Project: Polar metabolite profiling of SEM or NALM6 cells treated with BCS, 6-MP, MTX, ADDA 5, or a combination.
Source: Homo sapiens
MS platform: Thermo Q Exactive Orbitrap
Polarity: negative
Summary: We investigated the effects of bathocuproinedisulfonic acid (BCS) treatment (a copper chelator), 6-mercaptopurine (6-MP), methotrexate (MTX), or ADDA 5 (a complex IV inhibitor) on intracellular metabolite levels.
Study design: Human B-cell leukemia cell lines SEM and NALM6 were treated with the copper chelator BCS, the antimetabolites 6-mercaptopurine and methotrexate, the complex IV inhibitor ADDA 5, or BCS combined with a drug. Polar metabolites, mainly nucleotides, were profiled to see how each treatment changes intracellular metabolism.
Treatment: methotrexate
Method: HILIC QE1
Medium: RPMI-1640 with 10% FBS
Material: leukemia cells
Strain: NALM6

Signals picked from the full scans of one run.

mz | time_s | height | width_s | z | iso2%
174.017 | 23 | 5.8e5 | 9 | - | -
169.992 | 24 | 2.6e6 | 10 | - | -
135.030 | 27 | 2.9e6 | 28 | - | -
106.041 | 33 | 3.6e6 | 7 | - | -
76.988 | 33 | 2.5e6 | 19 | - | -
112.004 | 33 | 4.5e5 | 65 | - | -
213.982 | 35 | 4.6e6 | 88 | 1 | 5
169.992 | 35 | 3.3e6 | 19 | - | -
198.990 | 35 | 2.2e6 | 93 | 1 | -
106.996 | 35 | 1.5e6 | 88 | - | -
199.983 | 35 | 1.3e6 | 93 | - | -
115.004 | 35 | 1.3e6 | 78 | - | -
174.017 | 36 | 6.5e5 | 21 | - | -
73.017 | 38 | 3.6e6 | 22 | 1 | -
103.004 | 39 | 8.9e5 | 22 | - | -
88.004 | 44 | 1.4e6 | 87 | - | -
75.009 | 44 | 1.0e6 | 86 | - | -
111.020 | 45 | 1.4e6 | 77 | - | -
98.025 | 45 | 1.3e6 | 78 | - | -
110.025 | 45 | 1.2e6 | 90 | - | -
99.020 | 45 | 9.2e5 | 80 | - | -
123.020 | 45 | 9.0e5 | 78 | - | -
152.047 | 45 | 8.8e5 | 69 | - | -
113.036 | 45 | 8.3e5 | 69 | - | -
114.020 | 45 | 8.1e5 | 78 | - | -
164.047 | 45 | 8.0e5 | 66 | - | -
150.031 | 45 | 7.7e5 | 31 | - | -
96.009 | 45 | 7.5e5 | 78 | - | -
138.031 | 45 | 6.6e5 | 69 | - | -
153.031 | 45 | 6.4e5 | 81 | - | -
93.010 | 45 | 6.3e5 | 29 | - | -
100.004 | 45 | 5.6e5 | 60 | - | -
94.005 | 45 | 5.6e5 | 6 | - | -
141.031 | 45 | 5.0e5 | 34 | - | -
72.993 | 45 | 4.8e5 | 62 | - | -
120.020 | 45 | 4.4e5 | 69 | - | -
83.025 | 46 | 3.2e6 | 27 | 1 | -
169.992 | 54 | 3.2e6 | 10 | - | -
127.004 | 54 | 9.0e5 | 86 | - | -
174.017 | 54 | 5.4e5 | 53 | - | -
169.008 | 57 | 4.9e5 | 92 | - | -
123.009 | 58 | 7.1e5 | 95 | - | -
169.992 | 60 | 3.1e6 | 24 | - | -
168.013 | 60 | 8.0e5 | 90 | - | -
172.958 | 65 | 1.2e6 | 71 | - | -
232.925 | 65 | 5.1e5 | 3 | - | -
134.036 | 66 | 1.5e6 | 47 | - | -
76.988 | 70 | 2.1e6 | 24 | - | -
85.004 | 81 | 1.9e6 | 80 | - | -
91.030 | 84 | 1.4e6 | 16 | - | -
92.026 | 84 | 9.0e5 | 32 | - | -
110.036 | 84 | 8.2e5 | 34 | - | -
95.025 | 84 | 7.9e5 | 16 | - | -
109.041 | 95 | 4.6e6 | 56 | 1 | -
83.025 | 95 | 4.5e6 | 34 | - | -
122.036 | 95 | 1.8e6 | 65 | - | -
148.052 | 95 | 1.7e6 | 32 | 1 | -
107.036 | 95 | 1.7e6 | 32 | - | -
134.036 | 95 | 1.7e6 | 18 | 1 | -
136.052 | 95 | 1.5e6 | 32 | - | -
120.057 | 95 | 1.2e6 | 32 | - | -
163.063 | 95 | 1.1e6 | 31 | - | -
124.052 | 95 | 1.1e6 | 32 | - | -
125.036 | 95 | 1.1e6 | 69 | - | -
130.041 | 95 | 1.1e6 | 18 | - | -
145.052 | 95 | 9.9e5 | 16 | - | -
107.025 | 95 | 9.7e5 | 32 | - | -
105.046 | 95 | 9.4e5 | 29 | - | -
86.025 | 95 | 9.4e5 | 80 | - | -
121.041 | 95 | 9.2e5 | 65 | - | -
175.063 | 95 | 8.5e5 | 29 | - | -
123.057 | 95 | 8.5e5 | 54 | - | -
133.052 | 95 | 7.0e5 | 31 | - | -
150.067 | 95 | 6.6e5 | 34 | - | -
162.067 | 95 | 6.6e5 | 31 | - | -
108.020 | 95 | 6.5e5 | 31 | - | -
82.030 | 95 | 6.0e5 | 65 | - | -
97.041 | 95 | 5.9e5 | 32 | - | -
146.036 | 95 | 5.8e5 | 31 | - | -
166.062 | 95 | 5.6e5 | 65 | - | -
160.052 | 95 | 5.5e5 | 31 | - | -
139.051 | 95 | 5.3e5 | 69 | - | -
161.047 | 95 | 5.2e5 | 31 | - | -
116.026 | 95 | 5.0e5 | 56 | - | -
173.047 | 95 | 5.0e5 | 29 | - | -
149.047 | 95 | 4.9e5 | 29 | - | -
189.078 | 95 | 4.9e5 | 34 | - | -
151.051 | 95 | 4.5e5 | 78 | - | -
111.057 | 95 | 4.4e5 | 56 | - | -
132.057 | 97 | 1.7e6 | 31 | 1 | -
131.037 | 97 | 8.8e5 | 16 | - | -
118.041 | 97 | 7.6e5 | 29 | - | -
121.052 | 97 | 7.2e5 | 34 | - | -
171.068 | 97 | 7.0e5 | 29 | - | -
157.052 | 97 | 6.9e5 | 29 | - | -
119.025 | 97 | 6.8e5 | 66 | - | -
159.068 | 97 | 6.4e5 | 29 | - | -
133.041 | 97 | 5.6e5 | 54 | - | -
187.063 | 97 | 5.2e5 | 29 | - | -
135.057 | 97 | 4.6e5 | 57 | - | -
147.068 | 97 | 4.4e5 | 29 | - | -
788.547 | 108 | 6.7e6 | 11 | 1 | 15
747.520 | 108 | 3.1e6 | 10 | 1 | 17
883.536 | 108 | 3.1e6 | 11 | 1 | -
834.530 | 108 | 2.4e6 | 10 | - | -
835.536 | 108 | 2.3e6 | 11 | - | -
812.546 | 108 | 2.3e6 | 10 | - | -
836.543 | 108 | 2.0e6 | 10 | - | -
810.531 | 108 | 1.7e6 | 10 | 1 | -
863.566 | 108 | 1.4e6 | 13 | 1 | -
534.304 | 108 | 1.2e6 | 8 | 1 | -
819.521 | 108 | 1.2e6 | 6 | 1 | -
773.536 | 108 | 1.1e6 | 10 | - | -
857.520 | 108 | 1.1e6 | 11 | 1 | -
833.520 | 108 | 8.7e5 | 8 | - | -
838.561 | 108 | 8.1e5 | 8 | 1 | -
746.513 | 108 | 6.5e5 | 10 | - | -
859.535 | 108 | 6.4e5 | 5 | - | -
465.305 | 108 | 5.5e5 | 6 | - | -
654.304 | 110 | 4.9e6 | 8 | 1 | -
484.307 | 110 | 4.1e6 | 9 | 1 | 6
434.309 | 110 | 1.0e6 | 10 | 1 | -
626.272 | 110 | 9.4e5 | 6 | - | -
325.185 | 110 | 4.5e6 | 11 | 1 | 5
760.515 | 110 | 3.1e6 | 11 | 1 | -
766.542 | 110 | 2.8e6 | 24 | 1 | 24
861.551 | 110 | 2.5e6 | 10 | 1 | -
786.531 | 110 | 2.2e6 | 11 | 1 | -
722.515 | 110 | 1.2e6 | 24 | - | -
764.526 | 110 | 1.1e6 | 11 | - | -
312.173 | 110 | 8.1e5 | 10 | - | -
717.300 | 110 | 6.1e5 | 8 | - | -
784.515 | 110 | 5.1e5 | 6 | - | -
814.559 | 110 | 4.3e5 | 8 | - | -
318.980 | 111 | 6.2e5 | 5 | - | -
265.148 | 112 | 4.7e6 | 8 | - | -
248.080 | 112 | 2.4e6 | 9 | 2 | -
339.200 | 112 | 2.2e6 | 8 | - | -
297.154 | 112 | 1.7e6 | 10 | - | -
268.983 | 112 | 1.6e6 | 6 | - | -
312.291 | 112 | 1.2e6 | 19 | - | -
226.028 | 112 | 9.2e5 | 9 | - | -
837.548 | 112 | 9.1e5 | 10 | - | -
227.017 | 112 | 8.5e5 | 5 | - | -
303.233 | 112 | 8.2e5 | 9 | - | -
257.240 | 112 | 6.6e5 | 12 | - | -
473.283 | 112 | 6.3e5 | 8 | - | -
456.275 | 112 | 6.1e5 | 8 | - | -
483.263 | 112 | 5.4e5 | 5 | - | -
689.153 | 112 | 5.0e5 | 6 | - | -
438.992 | 113 | 2.0e6 | 9 | - | -
317.143 | 113 | 4.5e5 | 6 | - | -
311.169 | 113 | 4.8e6 | 10 | - | -
485.993 | 113 | 3.7e6 | 13 | 1 | -
410.002 | 113 | 3.7e6 | 10 | 1 | 12
281.249 | 113 | 3.6e6 | 11 | 1 | -
259.985 | 113 | 3.1e6 | 10 | - | -
506.979 | 113 | 1.9e6 | 11 | 1 | -
388.061 | 113 | 1.8e6 | 9 | - | -
423.035 | 113 | 1.7e6 | 8 | - | -
284.260 | 113 | 1.6e6 | 13 | - | -
337.013 | 113 | 1.5e6 | 9 | - | -
269.249 | 113 | 1.4e6 | 11 | - | -
382.998 | 113 | 1.4e6 | 9 | - | -
870.588 | 113 | 1.3e6 | 21 | - | -
378.967 | 113 | 1.3e6 | 6 | - | -
416.948 | 113 | 1.2e6 | 11 | - | -
750.546 | 113 | 1.2e6 | 10 | 1 | -
151.981 | 113 | 1.1e6 | 6 | - | -
819.560 | 113 | 9.6e5 | 22 | - | -
328.286 | 113 | 8.8e5 | 10 | - | -
257.990 | 113 | 8.8e5 | 6 | - | -
282.281 | 113 | 7.8e5 | 11 | - | -
297.244 | 113 | 7.3e5 | 11 | - | -
379.209 | 113 | 6.4e5 | 8 | - | -
94.224 | 113 | 6.2e5 | 6 | - | -
94.226 | 113 | 6.2e5 | 8 | - | -
422.766 | 113 | 6.0e5 | 7 | - | -
423.235 | 113 | 5.9e5 | 7 | - | -
373.992 | 113 | 5.3e5 | 4 | - | -
275.014 | 113 | 5.2e5 | 19 | - | -
744.557 | 113 | 4.9e5 | 8 | - | -
322.981 | 113 | 4.9e5 | 6 | - | -
299.260 | 113 | 4.6e5 | 13 | - | -
447.135 | 114 | 4.5e6 | 9 | 1 | -
391.025 | 114 | 4.2e6 | 9 | 1 | -
394.007 | 114 | 3.3e6 | 10 | - | -
482.757 | 114 | 1.2e6 | 8 | - | -
276.988 | 115 | 6.3e6 | 8 | 1 | 8
275.980 | 115 | 5.9e6 | 9 | - | -
260.993 | 115 | 4.8e6 | 8 | 1 | 13
227.202 | 115 | 4.7e6 | 8 | 1 | -
277.181 | 115 | 4.5e6 | 7 | 1 | -
820.573 | 115 | 4.1e6 | 22 | 1 | 16
420.034 | 115 | 2.8e6 | 9 | 1 | -
846.588 | 115 | 2.7e6 | 21 | 1 | 25
279.160 | 115 | 2.6e6 | 9 | 1 | -
241.218 | 115 | 2.2e6 | 9 | 1 | -
341.061 | 115 | 1.7e6 | 9 | - | -
815.030 | 115 | 1.7e6 | 9 | - | -
